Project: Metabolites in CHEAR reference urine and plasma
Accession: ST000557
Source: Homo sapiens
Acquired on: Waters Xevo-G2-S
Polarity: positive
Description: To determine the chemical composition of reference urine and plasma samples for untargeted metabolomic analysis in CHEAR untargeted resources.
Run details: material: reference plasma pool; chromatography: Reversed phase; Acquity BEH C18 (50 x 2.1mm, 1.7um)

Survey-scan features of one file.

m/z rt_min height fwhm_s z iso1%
578.258 0.21 1.9e4 8 - -
1111.549 0.21 8.9e3 6 1 55
1133.532 0.21 4.9e3 7 - -
125.986 0.25 9.4e3 4 - -
167.013 0.25 4.1e3 5 - -
288.922 0.26 2.5e3 3 - -
203.053 0.30 1.2e4 3 - -
144.103 0.32 2.3e3 4 - -
122.097 0.34 5.3e3 3 - -
170.117 0.34 2.9e3 4 - -
142.123 0.34 2.5e3 3 - -
156.138 0.34 2.2e3 3 - -
215.016 0.37 2.2e3 13 - -
556.276 0.40 7.0e4 20 1 33
1111.550 0.40 7.4e3 12 - -
579.261 0.40 5.9e3 10 1 17
1113.557 0.42 1.9e3 22 - -
389.973 0.48 4.1e3 14 - -
201.044 0.49 2.6e3 21 - -
367.991 0.51 4.7e3 21 1 18
118.087 0.51 3.1e3 57 1 7
381.986 0.60 2.9e3 19 - -
712.994 0.63 2.8e3 16 1 19
346.009 0.67 1.9e4 21 - -
691.010 0.67 3.7e3 15 1 29
302.019 0.67 3.3e3 19 - -
235.093 0.68 1.7e4 8 1 7
691.014 0.68 3.7e3 15 1 29
160.061 0.68 2.5e3 7 - -
315.080 0.70 8.3e4 8 1 12
293.098 0.70 6.7e4 6 1 13
638.101 0.70 2.9e3 7 - -
331.046 0.70 2.1e3 8 - -
347.013 0.72 3.1e3 19 1 20
1134.536 1.07 3.3e3 7 - -
172.977 1.16 1.7e3 32 - -
125.987 1.21 2.8e3 26 - -
182.986 1.21 1.9e3 40 1 16
1111.553 1.23 6.0e3 13 1 77
137.988 1.24 3.5e3 40 - -
253.073 1.24 1.7e3 57 - -
158.962 1.24 1.7e3 32 - -
523.097 1.32 3.5e3 15 1 37
273.043 1.35 2.7e3 14 - -
420.150 1.38 2.6e3 15 - -
350.986 1.38 2.5e3 9 - -
501.114 1.40 2.9e4 14 1 30
499.100 1.40 2.2e3 9 - -
251.061 1.44 1.8e4 11 - -
752.178 1.44 3.8e3 8 - -
250.054 1.46 2.3e3 10 - -
168.081 1.46 2.2e3 34 - -
780.146 1.46 2.0e3 6 - -
753.184 1.47 3.7e3 19 2 69
774.159 1.47 1.7e3 11 1 64
879.725 1.52 8.8e3 16 2 82
754.694 1.54 2.9e4 18 1 40
503.129 1.54 1.9e4 20 1 28
1173.299 1.54 3.1e3 14 3 110
1089.945 1.54 3.0e3 12 1 25
155.071 1.54 2.5e3 23 - -
1130.784 1.54 2.2e3 7 2 130
1005.921 1.54 1.7e3 15 - -
878.715 1.54 1.7e3 12 2 107
754.192 1.56 8.7e4 19 1 50
1005.255 1.56 1.8e4 18 1 79
628.660 1.56 1.0e4 18 2 78
1005.758 1.56 6.3e3 16 - -
1089.613 1.56 3.1e3 12 - -
252.069 1.58 4.3e5 24 1 14
237.046 1.58 9.9e4 24 1 13
1090.279 1.58 2.3e3 14 - -
1088.944 1.58 1.7e3 11 3 155
154.065 1.60 7.7e3 24 - -
1172.963 1.60 2.5e3 11 - -
1132.291 1.60 2.0e3 15 1 39
290.025 1.61 6.9e3 62 1 14
1006.760 1.61 3.4e3 9 - -
236.037 1.61 3.3e3 27 - -
505.128 1.61 2.5e3 21 - -
252.031 1.63 2.7e3 11 - -
1130.792 1.65 2.0e3 18 - -
639.650 1.66 2.5e3 16 - -
655.117 1.70 2.6e3 18 2 118
780.648 1.70 2.3e3 26 2 135
115.055 1.70 1.9e3 31 - -
145.065 1.70 1.7e3 23 - -
647.636 1.74 3.3e3 18 2 58
906.181 1.74 3.0e3 22 2 134
301.528 1.74 2.5e3 20 2 39
808.109 1.74 1.9e3 11 1 64
765.183 1.75 4.4e3 26 2 85
639.653 1.75 2.5e3 8 2 85
1113.554 1.75 2.1e3 7 1 52
890.718 1.75 2.0e3 21 2 103
656.612 1.75 1.8e3 7 2 42
598.074 1.77 3.5e3 23 1 35
1058.170 1.77 1.7e3 20 1 102
783.154 1.77 1.7e3 16 2 66
275.054 1.79 2.1e3 38 - -
582.105 1.79 2.0e3 20 1 35
597.069 1.80 3.5e3 22 - -
807.106 1.80 2.8e3 16 1 65
259.027 1.80 2.2e3 38 - -
776.175 1.82 5.3e3 15 1 45
792.139 1.82 2.3e3 10 1 55
738.196 1.82 1.7e3 9 - -
1043.200 1.82 1.7e3 7 1 65
274.051 1.84 1.2e4 52 - -
556.042 1.84 2.1e3 20 - -
271.043 1.84 1.8e3 19 - -
525.112 1.86 1.8e3 44 - -
236.074 1.88 3.8e4 9 1 13
1133.533 1.88 5.1e3 29 1 63
556.276 1.89 9.0e4 34 1 31
578.258 1.89 1.9e4 34 1 37
1111.551 1.89 9.3e3 20 1 70
235.066 1.91 2.0e3 8 - -
350.986 1.94 4.5e3 37 - -
261.132 2.22 2.1e3 6 - -
170.118 2.38 3.2e3 13 - -
254.069 2.45 2.4e3 5 1 21
1134.536 2.45 2.2e3 19 - -
1133.529 2.50 3.0e3 20 - -
254.066 2.54 2.6e3 13 1 15
305.156 2.56 3.1e3 4 - -
1133.548 2.59 1.7e3 7 - -
349.183 2.84 3.7e3 3 - -
1134.535 3.00 2.6e3 13 - -
388.255 3.12 4.6e3 3 - -
393.210 3.12 3.3e3 4 - -
1111.550 3.19 8.6e3 27 - -
558.282 3.19 4.6e3 27 - -
1133.532 3.19 3.9e3 28 - -
432.280 3.36 4.4e3 4 - -
437.237 3.36 3.3e3 3 - -
556.276 3.57 8.4e4 18 - -
1111.550 3.57 9.7e3 19 - -
579.262 3.57 4.9e3 17 1 16
476.307 3.57 4.4e3 4 - -
1133.535 3.57 3.9e3 19 1 49
481.261 3.57 3.0e3 3 - -
557.279 3.64 2.6e4 18 1 19
578.258 3.64 1.4e4 18 - -
1134.540 3.64 2.9e3 11 - -
366.111 3.71 3.9e3 4 - -
403.143 3.73 2.0e3 8 - -
520.333 3.78 3.1e3 3 - -
254.066 3.80 3.1e3 117 - -
1133.524 3.87 2.5e3 5 - -
380.127 3.99 9.3e4 4 1 20
402.109 3.99 2.6e4 4 1 18
631.188 3.99 3.9e3 4 - -
363.100 3.99 2.4e3 4 - -
211.124 3.99 2.2e3 4 - -
425.186 3.99 1.9e3 5 - -
408.169 4.01 6.4e4 4 1 21
204.589 4.01 1.2e4 5 2 22
1112.553 4.03 5.7e3 6 1 34
579.262 4.03 3.5e3 6 - -
1133.528 4.03 3.0e3 6 - -
359.073 4.05 3.4e3 8 1 11
251.085 4.08 5.2e5 5 1 14
236.062 4.08 6.2e4 5 1 11
250.077 4.08 2.3e4 5 - -
157.076 4.08 5.6e3 5 - -
171.093 4.08 4.0e3 6 - -
154.065 4.08 2.6e3 10 - -
501.161 4.08 2.4e3 4 - -
168.081 4.08 2.3e3 10 - -
608.385 4.13 3.1e3 3 - -
409.154 4.20 8.5e3 4 - -
339.101 4.22 3.3e4 4 1 17
652.414 4.29 2.4e3 3 - -
296.033 4.34 4.4e3 44 - -
286.030 4.45 5.8e3 5 1 13
381.111 4.47 2.6e4 4 1 20
365.116 4.47 9.9e3 3 - -
269.028 4.47 7.8e3 5 1 16
403.094 4.47 4.6e3 3 - -
353.116 4.71 3.9e4 3 1 16
309.090 4.75 2.1e5 4 1 16
331.073 4.75 6.6e3 4 - -
353.055 4.75 3.5e3 4 - -
157.088 4.75 2.0e3 4 - -
218.211 4.78 1.7e3 4 - -
1133.532 4.84 2.1e3 35 - -
579.263 4.85 2.4e3 37 1 16
415.132 4.90 5.2e4 3 1 23
437.113 4.90 6.3e3 3 - -
362.118 4.94 3.6e3 3 - -
303.119 4.94 1.7e3 5 - -
362.164 4.96 1.5e4 4 - -
158.191 4.96 3.3e3 4 - -
186.957 4.96 1.8e3 88 - -
323.106 5.03 4.0e5 3 1 17
154.066 5.03 2.3e3 5 - -
308.083 5.04 7.3e3 3 - -
367.069 5.04 4.6e3 4 - -
157.088 5.04 3.5e3 3 - -
128.063 5.04 2.1e3 4 - -
158.962 5.10 3.1e3 178 - -
265.101 5.26 1.8e4 4 - -
337.121 5.36 2.5e4 6 1 19
363.099 5.40 6.9e3 4 - -
200.107 5.41 1.3e4 3 - -
321.126 5.43 8.5e3 4 - -
335.142 5.52 2.9e4 5 1 19
357.124 5.52 1.2e4 3 - -
154.066 5.52 3.9e3 4 - -
234.059 5.52 1.7e3 5 - -
349.121 5.54 3.2e5 4 1 19
371.103 5.54 5.9e4 4 1 18
719.219 5.54 1.7e4 3 - -
260.110 5.54 6.5e3 5 1 21
393.085 5.54 5.8e3 4 - -
211.124 5.54 4.1e3 3 - -
168.081 5.54 3.9e3 4 - -
170.096 5.54 2.8e3 4 - -
455.055 5.54 1.9e3 4 - -
246.243 5.55 7.6e3 4 - -
351.137 5.64 3.9e5 4 1 19
373.119 5.64 1.7e4 6 - -
384.112 5.64 8.9e3 3 - -
395.101 5.64 4.6e3 4 - -
354.138 5.64 3.8e3 3 - -
128.063 5.64 1.9e3 3 - -
172.977 5.66 4.7e3 179 - -
158.154 5.66 3.1e3 3 - -
1113.560 5.66 2.0e3 24 - -
228.196 5.68 4.6e3 6 1 22
137.988 5.69 1.1e4 171 - -
250.177 5.69 7.9e3 5 1 9
365.116 5.69 5.8e3 5 - -
186.957 5.71 1.8e3 74 - -
556.276 5.73 7.0e4 19 1 32
279.093 5.73 9.6e3 6 1 18
1111.550 5.73 7.7e3 21 1 69
406.179 5.73 7.7e3 3 - -
251.061 5.73 2.5e3 4 - -
443.179 5.74 1.2e5 4 1 25
438.148 5.74 4.5e4 3 1 27
442.173 5.74 2.0e4 4 - -
465.162 5.74 1.9e4 6 1 28
371.140 5.82 4.3e3 3 - -
182.985 5.85 4.8e3 146 - -
363.137 5.87 4.4e3 4 - -
357.123 5.88 4.5e3 4 1 24
399.137 5.92 1.3e5 6 1 24
379.132 5.92 3.8e4 3 1 21
335.142 5.94 7.2e4 4 1 18
334.134 5.94 2.5e3 7 - -
279.116 5.97 3.8e5 4 1 16
365.152 5.97 2.7e5 5 1 20
387.134 5.97 1.4e4 5 1 20
157.088 5.97 9.2e3 4 - -
278.108 5.97 7.6e3 6 - -
156.081 5.97 6.0e3 4 - -
264.093 5.97 5.9e3 3 - -
409.117 5.97 5.6e3 6 1 15
128.063 5.97 4.5e3 4 - -
751.282 5.97 3.5e3 3 - -
115.055 5.97 3.3e3 4 - -
350.129 5.97 2.6e3 5 - -
171.104 5.97 2.1e3 7 - -
364.143 5.97 1.8e3 8 - -
731.298 5.97 1.7e3 3 - -
293.131 5.99 6.6e3 3 - -
154.065 5.99 3.0e3 8 - -
170.096 5.99 2.0e3 8 - -
330.126 6.01 4.5e4 3 - -
141.959 6.01 3.1e3 133 1 12
211.123 6.01 2.0e3 8 - -
349.157 6.02 8.0e4 5 - -
371.139 6.02 2.1e4 4 - -
394.214 6.02 3.9e3 3 - -
172.956 6.06 1.8e3 49 - -
376.259 6.08 3.1e5 4 1 24
421.316 6.08 1.4e5 3 1 26
398.240 6.08 1.3e5 4 1 23
393.285 6.08 1.0e5 4 1 26
661.282 6.10 3.5e3 4 - -
437.192 6.11 6.0e4 3 1 24
415.211 6.11 5.5e4 3 1 27
460.268 6.11 5.1e4 3 1 27
519.080 6.11 1.0e4 6 1 26
453.167 6.11 6.9e3 3 - -
432.236 6.11 4.0e3 4 - -
491.050 6.11 3.4e3 7 - -
266.084 6.13 1.5e5 4 1 15
274.274 6.13 6.3e4 4 1 18
371.141 6.13 6.1e4 4 1 21
251.061 6.13 2.1e4 5 - -
265.077 6.13 5.9e3 3 - -
505.063 6.13 2.4e3 7 1 28
493.045 6.13 2.0e3 5 - -
492.038 6.13 1.9e3 6 - -
168.081 6.15 9.3e3 7 - -
205.065 6.15 2.0e3 7 - -
269.027 6.16 9.8e4 7 1 15
286.030 6.16 6.5e4 10 1 15
571.052 6.16 3.0e4 5 1 28
471.104 6.16 1.1e4 8 1 29
446.247 6.16 7.1e3 3 1 16
575.048 6.16 5.5e3 5 - -
268.019 6.16 4.6e3 7 - -
169.087 6.16 2.4e3 8 - -
493.085 6.16 2.1e3 7 - -
290.269 6.18 6.5e3 4 - -
393.147 6.20 2.2e4 3 1 23
288.289 6.20 3.9e3 5 - -
528.011 6.20 3.0e3 7 1 32
555.057 6.25 4.8e4 6 1 24
559.053 6.25 8.6e3 7 1 27
700.233 6.27 2.6e3 8 1 42
415.211 6.29 4.9e5 4 1 26
437.193 6.29 3.4e5 4 1 25
846.444 6.29 1.3e5 4 1 50
432.238 6.29 1.2e5 4 1 27
851.399 6.29 9.6e4 4 1 50
460.268 6.29 7.4e4 4 1 27
453.167 6.29 3.9e4 4 1 24
119.086 6.29 2.2e4 4 1 9
344.142 6.29 2.0e4 3 - -
867.377 6.29 1.3e4 6 1 48
281.138 6.29 8.1e3 4 - -
499.163 6.29 7.7e3 4 1 21
446.254 6.29 6.8e3 5 1 29
488.301 6.29 4.8e3 4 - -
135.081 6.29 4.8e3 4 - -
397.201 6.29 4.3e3 4 - -
247.597 6.29 4.3e3 4 - -
421.219 6.29 3.9e3 4 1 22
295.117 6.29 3.8e3 5 - -
517.135 6.29 3.0e3 6 - -
531.274 6.29 2.6e3 3 1 51
502.280 6.29 2.5e3 5 - -
91.055 6.29 2.3e3 5 - -
515.135 6.29 2.0e3 4 - -
288.289 6.30 1.8e4 4 1 19
300.103 6.34 1.0e5 4 2 35
599.199 6.34 1.0e5 4 - -
601.198 6.34 1.5e4 3 - -
622.184 6.34 6.7e3 4 - -
271.008 6.34 2.5e3 7 1 22
337.235 6.34 2.3e3 5 - -
839.320 6.36 1.0e4 4 1 45
817.338 6.36 6.9e3 3 - -
305.132 6.36 2.6e3 3 - -
403.132 6.38 1.1e5 4 - -
426.117 6.38 1.2e4 4 - -
405.132 6.38 8.4e3 4 - -
448.190 6.38 8.3e3 4 - -
211.123 6.38 2.4e3 5 - -
234.059 6.38 1.9e3 5 - -
280.100 6.39 1.6e4 3 - -
288.289 6.41 3.0e4 4 1 17
337.105 6.41 1.5e4 6 - -
230.247 6.41 2.1e3 4 - -
613.215 6.43 3.7e5 3 1 35
307.111 6.43 3.5e5 3 2 36
415.211 6.44 2.6e5 5 1 26
635.196 6.44 5.3e4 4 - -
432.237 6.44 2.6e4 4 1 25
119.086 6.44 1.3e4 5 - -
429.184 6.44 1.0e4 3 1 26
281.138 6.44 4.8e3 6 - -
135.081 6.44 3.7e3 5 - -
236.074 6.44 3.5e3 98 - -
295.118 6.44 3.3e3 7 - -
514.129 6.44 3.1e3 8 - -
697.167 6.44 2.5e3 3 - -
354.284 6.44 2.2e3 3 - -
421.219 6.44 2.2e3 9 1 32
247.596 6.44 2.1e3 7 - -
217.101 6.44 2.0e3 10 - -
157.089 6.44 1.9e3 4 - -
437.193 6.46 1.9e5 7 1 26
851.399 6.46 7.7e4 7 1 52
460.269 6.46 2.2e4 6 1 28
453.167 6.46 1.4e4 8 1 27
846.445 6.46 6.6e3 7 - -
499.164 6.46 5.7e3 9 - -
835.428 6.46 2.9e3 7 1 53
446.253 6.46 2.8e3 5 - -
531.270 6.46 1.7e3 5 - -
227.083 6.48 2.2e3 9 2 25
599.088 6.48 1.7e3 12 - -
256.019 6.50 4.0e4 4 - -
385.157 6.50 3.5e4 4 - -
307.147 6.52 2.4e4 4 - -
393.148 6.52 4.7e3 5 - -
622.179 6.55 2.1e5 3 1 34
389.127 6.55 7.2e4 3 1 20
311.593 6.55 3.9e4 3 2 42
234.058 6.55 1.3e4 3 - -
211.123 6.55 1.3e4 3 - -
335.219 6.55 1.2e4 5 - -
170.097 6.55 9.5e3 3 - -
645.164 6.55 9.0e3 3 - -
